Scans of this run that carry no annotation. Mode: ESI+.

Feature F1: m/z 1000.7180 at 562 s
"m/z","Relative intensity"
"151.1142","104"
"212.1669","281"
"242.1495","131"
"268.2279","156"
"269.1851","474"
"270.2178","537"
"271.2228","108"
"286.2370","245"
"299.1701","109"
"335.2210","106"
"340.2589","234"
"368.2519","862"
"369.2510","203"
"405.2173","124"
"445.2556","145"
"453.3049","999"
"454.3095","261"
"455.2603","109"
"557.3442","121"
"567.3506","310"
"568.3714","217"
"605.3630","175"
"629.3695","155"
"645.3948","131"
"666.4190","291"
"667.4213","119"
"669.3976","146"
"739.4918","138"
"740.4807","105"
"751.4741","175"
"757.4866","189"
"783.5036","190"
"871.5897","145"
"911.6261","255"
"912.6299","151"
"1000.7147","176"

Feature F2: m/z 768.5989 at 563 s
"m/z","Relative intensity"
"144.1057","66"
"162.1149","40"
"236.1498","499"
"237.1527","56"
"308.1473","70"
"332.1692","32"
"402.2465","89"
"456.3661","174"
"457.3700","52"
"474.3776","999"
"475.3813","271"
"476.3843","49"
"494.3470","81"
"496.3598","84"
"512.3568","229"
"513.3595","68"
"528.3885","61"
"628.4752","65"
"640.4777","596"
"641.4808","246"
"642.4847","62"
"680.5099","36"
"732.5723","55"
"733.5823","32"
"734.5934","594"
"735.5969","297"
"736.5984","86"
"750.5880","660"
"751.5908","336"
"752.5889","86"
"768.5967","110"

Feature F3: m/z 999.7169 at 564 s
"m/z","Relative intensity"
"169.1206","248"
"212.1647","182"
"269.1837","506"
"270.2186","417"
"286.2397","256"
"340.2598","414"
"368.2558","999"
"369.2580","245"
"382.2746","200"
"389.2279","226"
"405.2204","143"
"453.3038","990"
"454.3050","467"
"467.3215","263"
"567.3466","223"
"573.3314","166"
"589.3287","173"
"605.3703","187"
"629.3692","305"
"630.3810","174"
"641.3701","145"
"666.4305","205"
"669.3560","149"
"669.4025","155"
"723.4421","187"
"741.4595","344"
"742.4574","314"
"751.4755","219"
"781.4896","141"
"783.4971","357"
"784.5034","293"
"853.5684","158"
"871.5920","459"
"872.5948","331"
"911.6282","378"
"912.6292","295"

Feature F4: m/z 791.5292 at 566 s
"m/z","Relative intensity"
"184.0776","21"
"185.0786","8"
"199.0216","9"
"236.1518","32"
"313.2724","17"
"314.2780","15"
"337.2724","17"
"482.3860","19"
"483.2976","12"
"496.3623","10"
"498.3805","15"
"500.3927","41"
"501.3959","11"
"507.2934","23"
"511.2887","100"
"512.2905","33"
"512.3552","34"
"513.2995","8"
"535.2885","191"
"536.2875","50"
"537.2909","14"
"575.4047","8"
"615.4969","48"
"616.4985","17"
"657.5033","10"
"664.4834","12"
"665.5108","13"
"666.4895","8"
"706.5424","17"
"758.6053","13"
"760.6051","57"
"761.6103","18"
"774.5989","8"
"776.6066","45"
"777.6120","20"
"791.5294","999"

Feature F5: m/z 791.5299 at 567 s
"m/z","Relative intensity"
"184.0763","23"
"199.0192","19"
"236.1488","44"
"313.2697","9"
"314.2756","17"
"337.2761","9"
"338.2738","13"
"467.2999","16"
"482.3845","12"
"483.2959","15"
"491.2861","13"
"494.3499","18"
"496.3584","18"
"498.3720","11"
"500.3951","65"
"501.3951","13"
"507.2856","16"
"511.2869","144"
"512.2905","48"
"512.3558","20"
"513.2975","10"
"535.2863","241"
"536.2946","52"
"537.3000","19"
"554.4047","12"
"575.3920","10"
"615.4962","57"
"616.4985","28"
"657.5062","13"
"664.4735","21"
"758.6058","11"
"760.6074","56"
"761.6172","19"
"776.6012","54"
"777.6083","13"
"791.5283","999"

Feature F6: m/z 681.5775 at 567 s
"m/z","Relative intensity"
"121.1083","42"
"123.1226","48"
"133.0886","38"
"148.1195","41"
"163.1142","81"
"173.1311","39"
"176.1278","42"
"190.1221","215"
"192.1412","182"
"193.1415","48"
"208.1071","43"
"218.1205","49"
"236.1273","121"
"238.1442","53"
"246.1107","44"
"254.1414","56"
"262.1080","152"
"264.1239","999"
"264.2693","55"
"265.1242","209"
"265.2508","50"
"269.1086","39"
"282.1335","427"
"282.2741","166"
"283.1356","44"
"300.2914","66"
"318.2993","61"
"356.3829","43"
"383.2454","44"
"394.2691","39"
"405.2553","56"
"406.2740","40"
"507.3654","45"
"548.4066","61"
"666.6437","99"
"679.7111","84"

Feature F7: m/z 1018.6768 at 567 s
"m/z","Relative intensity"
"127.1131","80"
"169.1273","93"
"187.1354","134"
"212.1667","181"
"242.1496","92"
"268.2254","90"
"269.1853","185"
"270.1422","62"
"270.2185","158"
"299.1692","105"
"340.2546","59"
"355.1977","118"
"356.1964","67"
"368.2526","511"
"369.2587","107"
"382.2670","81"
"438.3296","99"
"440.2498","131"
"453.3069","999"
"454.3113","268"
"455.2634","68"
"455.3202","65"
"510.3273","131"
"514.3752","72"
"540.3094","78"
"567.3485","272"
"568.3698","142"
"653.3670","78"
"666.4178","380"
"667.4218","137"
"751.4740","632"
"752.4754","322"
"753.4812","138"
"765.5002","73"
"808.4984","101"
"921.5880","60"

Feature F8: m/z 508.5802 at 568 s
"m/z","Relative intensity"
"256.2994","36"
"284.3309","18"
"285.3355","14"
"338.3737","37"
"340.3930","14"
"356.3869","388"
"357.3940","62"
"508.5805","999"

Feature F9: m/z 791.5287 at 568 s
"m/z","Relative intensity"
"182.0855","25"
"184.0766","176"
"185.0833","69"
"236.1516","165"
"337.2764","21"
"339.2824","35"
"365.1997","21"
"482.3840","20"
"483.2884","29"
"494.3508","32"
"500.3929","124"
"501.3741","22"
"507.2838","27"
"511.2856","149"
"512.3046","32"
"512.3551","86"
"513.3531","21"
"535.2870","206"
"536.2883","93"
"554.4058","31"
"559.3936","23"
"575.3952","77"
"576.3994","82"
"615.4116","24"
"615.4976","31"
"616.5269","22"
"662.4571","75"
"664.4740","59"
"664.5198","42"
"703.4930","24"
"760.6125","119"
"761.5880","21"
"776.6019","159"
"777.6104","38"
"789.6030","24"
"791.5309","999"

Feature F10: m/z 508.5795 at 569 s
"m/z","Relative intensity"
"256.2997","25"
"284.3284","26"
"338.3745","46"
"356.3885","450"
"357.3902","76"
"508.5791","999"

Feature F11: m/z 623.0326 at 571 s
"m/z","Relative intensity"
"243.9431","50"
"267.9413","48"
"287.9475","66"
"289.9357","40"
"291.9349","53"
"300.3233","36"
"309.9497","38"
"331.9532","84"
"333.9443","42"
"351.9580","77"
"353.9561","74"
"393.9704","212"
"411.9764","36"
"413.9738","119"
"415.9740","120"
"455.9857","237"
"457.9832","45"
"475.9923","218"
"476.9964","50"
"477.9882","391"
"478.9947","42"
"540.0054","999"
"541.0109","74"
"558.0155","319"
"559.0172","69"
"620.7053","791"
"623.0328","887"

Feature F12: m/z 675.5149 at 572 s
"m/z","Relative intensity"
"109.1050","70"
"139.0430","51"
"177.0901","999"
"177.1297","46"
"178.0935","117"
"193.1184","273"
"198.0500","91"
"209.1157","46"
"211.0566","148"
"223.1312","134"
"247.1264","82"
"263.1618","60"
"265.1769","213"
"303.1557","125"
"335.2218","61"
"337.2348","352"
"338.2363","107"
"341.3031","127"
"363.2870","84"
"365.2237","41"
"373.2306","67"
"391.2450","59"
"435.3069","147"
"449.3105","61"
"497.3779","53"
"535.3940","59"
"545.3777","70"
"545.4164","85"
"546.4185","205"
"547.4253","54"
"560.4255","42"
"587.4269","621"
"588.4291","268"
"657.5102","91"
"658.5134","75"
"675.5208","165"

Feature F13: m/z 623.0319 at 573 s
"m/z","Relative intensity"
"247.9312","37"
"289.9442","87"
"292.9210","37"
"300.2899","38"
"300.3256","45"
"311.9468","39"
"329.9565","47"
"331.9507","112"
"333.9489","43"
"349.9619","41"
"351.9593","137"
"352.9485","50"
"353.9523","40"
"373.9659","52"
"391.9787","41"
"393.9703","188"
"394.9734","37"
"395.9644","48"
"411.9775","40"
"413.9794","139"
"415.9711","123"
"439.1982","37"
"455.9878","200"
"475.9544","41"
"475.9926","221"
"477.9878","381"
"478.9882","65"
"495.2705","70"
"540.0057","999"
"541.0088","142"
"551.3289","54"
"558.0167","275"
"559.0168","59"
"620.7067","866"
"621.4102","36"
"623.0324","905"

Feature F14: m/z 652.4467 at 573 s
"m/z","Relative intensity"
"109.1069","34"
"118.0900","32"
"161.1338","66"
"209.1605","33"
"217.1871","33"
"264.1205","65"
"279.1136","36"
"282.1325","39"
"282.2863","85"
"307.2668","32"
"328.3541","61"
"337.2657","45"
"338.3856","32"
"339.2864","71"
"383.1379","177"
"439.2036","534"
"440.2085","107"
"450.4493","32"
"475.3260","31"
"495.1919","40"
"495.2655","999"
"496.2642","566"
"497.2673","64"
"519.3636","126"
"551.3250","881"
"552.2197","34"
"552.3312","299"
"607.3881","205"
"608.3923","198"
"609.3948","45"
"623.0506","41"
"648.7370","141"
"649.4406","41"
"649.7435","164"
"650.6706","55"
"650.7319","86"

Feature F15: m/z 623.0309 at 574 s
"m/z","Relative intensity"
"204.9717","45"
"248.9832","43"
"269.9341","45"
"282.2757","32"
"289.9424","65"
"290.9236","53"
"291.9360","37"
"300.2889","44"
"300.3229","31"
"309.9517","38"
"311.9418","49"
"329.9580","60"
"331.9549","135"
"333.9538","59"
"349.9668","42"
"351.9597","79"
"353.9591","60"
"371.9642","31"
"393.9676","210"
"395.9755","43"
"413.9765","154"
"415.9720","111"
"455.9873","160"
"457.9796","104"
"475.9942","276"
"476.9992","40"
"477.9897","393"
"478.9885","49"
"495.2661","31"
"540.0060","923"
"541.0012","148"
"558.0202","262"
"559.0234","35"
"620.7045","949"
"623.0325","999"

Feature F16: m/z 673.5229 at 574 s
"m/z","Relative intensity"
"177.0892","999"
"178.0927","88"
"193.1211","355"
"249.1425","32"
"265.1755","297"
"266.1842","41"
"337.2341","330"
"338.2363","77"
"497.3901","57"
"547.3918","77"
"587.4180","31"

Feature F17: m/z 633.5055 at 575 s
"m/z","Relative intensity"
"109.1042","50"
"123.0891","76"
"135.0819","72"
"139.1123","47"
"147.1201","48"
"160.9912","65"
"167.1033","63"
"185.1317","60"
"262.1382","48"
"284.1917","57"
"313.2780","121"
"319.2248","191"
"320.2072","55"
"321.2393","125"
"322.2445","50"
"330.2290","57"
"337.2639","50"
"339.2018","49"
"339.3288","74"
"340.3954","55"
"342.3353","47"
"353.2695","50"
"354.3731","51"
"355.2413","60"
"356.3944","104"
"375.2516","116"
"376.2457","48"
"377.2697","296"
"378.2646","81"
"379.2693","58"
"439.3477","50"
"613.4962","51"
"619.6912","50"
"631.4853","419"
"631.5549","50"
"633.5020","999"

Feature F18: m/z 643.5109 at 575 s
"m/z","Relative intensity"
"177.0896","999"
"178.0935","78"
"179.1066","40"
"193.1211","581"
"194.1250","49"
"209.1533","50"
"265.1752","32"
"337.2350","334"
"338.2347","70"
"353.2626","52"
"497.3761","94"
"498.3841","56"

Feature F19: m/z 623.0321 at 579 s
"m/z","Relative intensity"
"125.9919","68"
"204.9740","43"
"245.9398","55"
"247.9336","46"
"266.9302","36"
"269.9339","51"
"274.9355","37"
"287.9460","45"
"289.9369","84"
"290.9264","92"
"291.9378","55"
"309.9496","46"
"331.9558","98"
"333.9469","84"
"351.9576","146"
"352.9429","38"
"353.9543","64"
"354.9365","45"
"393.9725","244"
"411.9736","37"
"413.9753","180"
"414.9704","36"
"415.9690","193"
"455.9851","195"
"457.9861","54"
"475.9927","167"
"477.9868","414"
"478.9850","109"
"519.9999","44"
"540.0054","999"
"541.0014","91"
"542.0012","38"
"558.0114","312"
"559.0241","37"
"620.7014","112"
"623.0331","892"

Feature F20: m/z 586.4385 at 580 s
"m/z","Relative intensity"
"306.1257","32"
"362.1867","146"
"363.1816","41"
"418.2493","481"
"419.2509","115"
"474.3117","999"
"475.3139","343"
"476.3263","32"
"530.3727","329"
"531.3772","122"
"586.4393","115"

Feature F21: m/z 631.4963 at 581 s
"m/z","Relative intensity"
"362.1839","36"
"418.2488","224"
"419.2564","63"
"474.3112","999"
"475.3159","353"
"476.3171","39"
"530.3750","717"
"531.3795","232"
"532.3786","42"
"586.4410","300"
"587.4391","165"

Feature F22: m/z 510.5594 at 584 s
"m/z","Relative intensity"
"256.3006","41"
"338.3801","66"
"340.3946","44"
"356.3866","999"
"357.3901","235"
"508.5800","963"

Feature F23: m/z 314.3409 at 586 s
"m/z","Relative intensity"
"114.1317","96"
"128.1403","41"
"156.1743","66"
"184.2170","43"
"198.2249","54"
"212.2373","75"
"226.2544","178"
"240.2664","56"
"244.2623","63"
"254.2789","108"
"268.3033","59"
"282.3143","999"
"283.2831","34"
"283.3193","316"
"284.3225","55"
"314.3408","182"

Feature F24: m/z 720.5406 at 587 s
"m/z","Relative intensity"
"124.0928","55"
"234.1436","114"
"260.1317","85"
"278.0981","66"
"278.1333","162"
"306.1266","69"
"324.1386","385"
"344.2218","50"
"378.3299","65"
"384.1605","57"
"404.2759","49"
"418.2656","56"
"433.3042","390"
"434.3078","59"
"436.2591","86"
"437.2714","70"
"452.2533","50"
"454.2818","70"
"455.2784","50"
"496.2885","401"
"497.2852","134"
"498.2952","58"
"502.3792","52"
"548.3926","224"
"549.3965","117"
"550.4145","70"
"564.4417","63"
"608.4134","502"
"609.4316","202"
"610.4227","62"
"617.4084","142"
"618.4136","59"
"660.5256","57"
"677.4261","50"
"717.4872","57"
"720.5438","999"

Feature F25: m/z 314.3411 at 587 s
"m/z","Relative intensity"
"114.1293","44"
"142.1628","45"
"156.1725","45"
"184.2104","40"
"198.2250","42"
"212.2418","60"
"226.2523","233"
"244.2627","83"
"254.2842","47"
"268.3000","44"
"282.3147","999"
"283.3174","235"
"284.3197","45"
"314.3399","141"

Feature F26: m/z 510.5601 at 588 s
"m/z","Relative intensity"
"284.3371","40"
"300.3235","32"
"338.3804","102"
"339.3832","36"
"356.3872","999"
"357.3907","170"
"358.3918","41"
"508.5803","868"

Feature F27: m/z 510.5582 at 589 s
"m/z","Relative intensity"
"256.3032","33"
"284.3284","31"
"338.3787","95"
"356.3885","999"
"357.3937","227"
"358.3952","37"
"508.5807","974"

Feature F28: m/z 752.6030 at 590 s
"m/z","Relative intensity"
"236.1492","154"
"456.3679","66"
"474.3771","459"
"475.3810","112"
"478.3510","56"
"496.3627","169"
"497.3670","50"
"734.5938","999"
"735.5973","460"
"736.5986","112"

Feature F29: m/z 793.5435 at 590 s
"m/z","Relative intensity"
"232.1349","23"
"236.1499","68"
"250.1440","27"
"276.1277","23"
"278.1376","23"
"322.1296","53"
"339.2849","31"
"348.1835","24"
"351.2096","18"
"361.2692","23"
"482.3851","24"
"494.3159","21"
"494.3514","28"
"500.3939","51"
"501.4022","39"
"511.2865","133"
"512.2875","36"
"512.3254","20"
"512.3568","27"
"537.3045","193"
"538.3114","73"
"575.3945","91"
"576.4025","34"
"603.3831","30"
"617.5100","60"
"618.5013","29"
"619.5046","20"
"662.4525","27"
"663.4737","21"
"666.5012","30"
"667.5051","30"
"760.6251","32"
"776.6021","32"
"790.5735","71"
"791.5792","66"
"793.5458","999"

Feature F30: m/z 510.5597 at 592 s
"m/z","Relative intensity"
"338.3748","105"
"339.3784","34"
"356.3877","999"
"357.3929","195"
"358.3903","32"
"508.5801","827"

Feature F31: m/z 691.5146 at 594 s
"m/z","Relative intensity"
"96.0961","30"
"133.0827","17"
"140.1425","15"
"173.1002","21"
"175.1048","16"
"177.1100","17"
"193.1316","16"
"214.1332","21"
"242.0788","15"
"252.1833","19"
"253.1043","16"
"290.1373","20"
"291.1110","20"
"308.2632","31"
"324.3185","22"
"350.2250","17"
"383.3798","18"
"393.3192","59"
"394.3219","23"
"435.2702","18"
"465.2448","65"
"466.2567","17"
"467.2609","59"
"468.2602","19"
"548.4254","20"
"577.3549","76"
"578.2880","18"
"578.3704","120"
"579.3854","270"
"580.3960","79"
"581.3816","18"
"635.4655","17"
"689.4953","296"
"691.5167","999"

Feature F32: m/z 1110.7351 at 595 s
"m/z","Relative intensity"
"109.1056","43"
"127.1148","33"
"151.1161","87"
"169.1236","114"
"187.1338","78"
"205.1458","35"
"212.1660","53"
"269.1861","49"
"270.2199","33"
"299.1740","64"
"340.2579","78"
"355.2490","42"
"368.2529","382"
"369.2559","66"
"453.3052","999"
"454.3100","274"
"455.3078","60"
"475.2838","36"
"510.3277","138"
"540.3127","100"
"541.3093","32"
"567.3503","299"
"568.3495","62"
"666.4213","435"
"667.4242","153"
"668.4185","67"
"688.4006","39"
"751.4720","963"
"752.4719","395"
"753.4682","92"
"754.4930","32"
"773.4539","37"
"808.4938","81"
"809.4910","58"
"921.5793","137"
"922.5861","80"

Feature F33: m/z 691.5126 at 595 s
"m/z","Relative intensity"
"131.0858","20"
"161.0963","25"
"173.0773","22"
"175.1133","25"
"185.0848","21"
"185.1397","21"
"190.1207","18"
"215.1719","22"
"261.2187","22"
"270.1997","17"
"271.2233","19"
"280.2603","20"
"298.1325","18"
"355.1304","25"
"405.3580","18"
"447.2308","27"
"449.2474","26"
"465.2502","33"
"466.2435","28"
"467.2516","57"
"468.2642","38"
"533.3898","22"
"559.3522","17"
"576.4987","17"
"577.2739","17"
"577.3658","142"
"578.3267","21"
"578.3765","87"
"579.3851","251"
"580.3937","126"
"633.3856","17"
"689.4980","446"
"691.5115","999"

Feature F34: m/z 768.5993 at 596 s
"m/z","Relative intensity"
"107.0913","36"
"144.1069","67"
"145.1070","37"
"157.1039","42"
"162.1145","45"
"189.1287","36"
"215.1419","47"
"236.1504","518"
"237.1591","58"
"249.1653","66"
"250.1681","39"
"251.1793","98"
"375.3023","240"
"376.3132","123"
"377.3137","83"
"391.2956","41"
"402.2467","213"
"456.3703","190"
"457.3722","38"
"474.3769","881"
"475.3823","282"
"494.3449","78"
"496.3656","65"
"512.3573","213"
"513.3604","70"
"628.4758","42"
"640.4773","999"
"641.4827","384"
"642.4844","53"
"734.5967","441"
"735.5959","190"
"736.5943","67"
"750.5914","442"
"751.5933","190"
"752.5988","67"
"768.5947","128"

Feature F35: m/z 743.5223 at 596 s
"m/z","Relative intensity"
"159.1198","116"
"169.1108","114"
"247.1303","400"
"248.1345","97"
"251.1798","180"
"252.1873","123"
"253.1936","119"
"305.1484","89"
"306.1528","97"
"317.2087","384"
"335.2190","686"
"336.2224","139"
"376.3154","116"
"377.3187","358"
"378.3249","114"
"431.2882","857"
"432.2961","326"
"433.3070","524"
"434.3090","97"
"490.3024","370"
"491.3081","139"
"503.3117","444"
"504.3203","227"
"522.2896","166"
"603.4120","151"
"613.4171","103"
"614.4316","330"
"615.4328","185"
"655.4323","999"
"656.4406","565"
"657.4360","179"
"725.5239","200"
"726.5233","138"
"740.5011","147"
"741.5046","143"
"743.5300","347"

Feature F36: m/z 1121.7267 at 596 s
"m/z","Relative intensity"
"151.1123","77"
"169.1242","228"
"212.1675","115"
"269.1869","100"
"355.2031","62"
"355.2445","131"
"368.2621","310"
"441.2577","65"
"453.2571","76"
"453.3062","823"
"454.3108","148"
"455.3153","99"
"456.3419","62"
"467.3169","201"
"510.3297","244"
"540.3055","95"
"567.3577","398"
"568.3965","69"
"581.3631","117"
"607.4714","67"
"666.4190","338"
"667.4174","114"
"680.4365","67"
"681.4510","63"
"751.4754","999"
"752.4754","295"
"753.4697","80"
"765.4839","192"
"766.5053","111"
"767.5009","68"
"808.5098","119"
"809.5067","65"
"921.5727","64"
"921.6138","80"
"922.5788","67"
"1121.7153","383"

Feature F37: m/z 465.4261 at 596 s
"m/z","Relative intensity"
"111.0802","15"
"143.0721","17"
"167.0951","18"
"212.2399","22"
"230.2209","15"
"239.1175","15"
"254.2799","17"
"256.0602","15"
"296.3225","15"
"300.3368","15"
"310.3490","15"
"319.1853","17"
"338.3835","42"
"340.3828","15"
"344.3358","15"
"369.3961","15"
"463.2192","15"
"463.3976","16"
"465.4276","999"

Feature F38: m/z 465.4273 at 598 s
"m/z","Relative intensity"
"97.0659","11"
"126.1304","11"
"158.1814","9"
"161.1361","11"
"183.1727","12"
"184.1810","11"
"211.2048","10"
"239.2420","12"
"254.2593","8"
"297.2527","16"
"338.3677","11"
"351.1375","10"
"356.3912","11"
"406.4000","10"
"463.3015","18"
"465.4257","999"

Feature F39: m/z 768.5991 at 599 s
"m/z","Relative intensity"
"144.1049","46"
"162.1141","49"
"195.1156","38"
"236.1503","513"
"237.1546","85"
"250.1694","44"
"251.1788","36"
"267.1700","46"
"332.1697","50"
"375.3032","281"
"376.3055","168"
"391.2985","54"
"402.2476","218"
"403.2495","56"
"456.3659","230"
"457.3792","46"
"474.3770","979"
"475.3811","267"
"480.3312","53"
"494.3452","82"
"496.3646","75"
"512.3557","214"
"513.3606","99"
"628.4836","84"
"640.3856","42"
"640.4787","999"
"641.4806","319"
"642.4830","77"
"732.5897","51"
"734.5911","537"
"735.5965","278"
"736.6061","94"
"750.5894","643"
"751.5895","372"
"752.5904","120"
"768.6046","125"

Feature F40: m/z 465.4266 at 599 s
"m/z","Relative intensity"
"133.1038","15"
"223.1643","14"
"239.2454","11"
"259.1284","14"
"279.1296","10"
"282.3145","14"
"297.2372","20"
"300.3442","11"
"340.3997","18"
"356.4046","10"
"384.9752","13"
"420.3839","10"
"425.4439","12"
"450.4771","13"
"463.3723","10"
"465.4267","999"

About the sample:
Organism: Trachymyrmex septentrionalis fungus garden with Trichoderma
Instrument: impact
Preparation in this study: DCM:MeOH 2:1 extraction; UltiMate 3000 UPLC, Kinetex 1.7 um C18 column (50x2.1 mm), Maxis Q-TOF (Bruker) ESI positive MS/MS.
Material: fungus garden
Extract: dichloromethane-methanol 2:1
Treatment: Trichoderma sp. JKS1879
Project: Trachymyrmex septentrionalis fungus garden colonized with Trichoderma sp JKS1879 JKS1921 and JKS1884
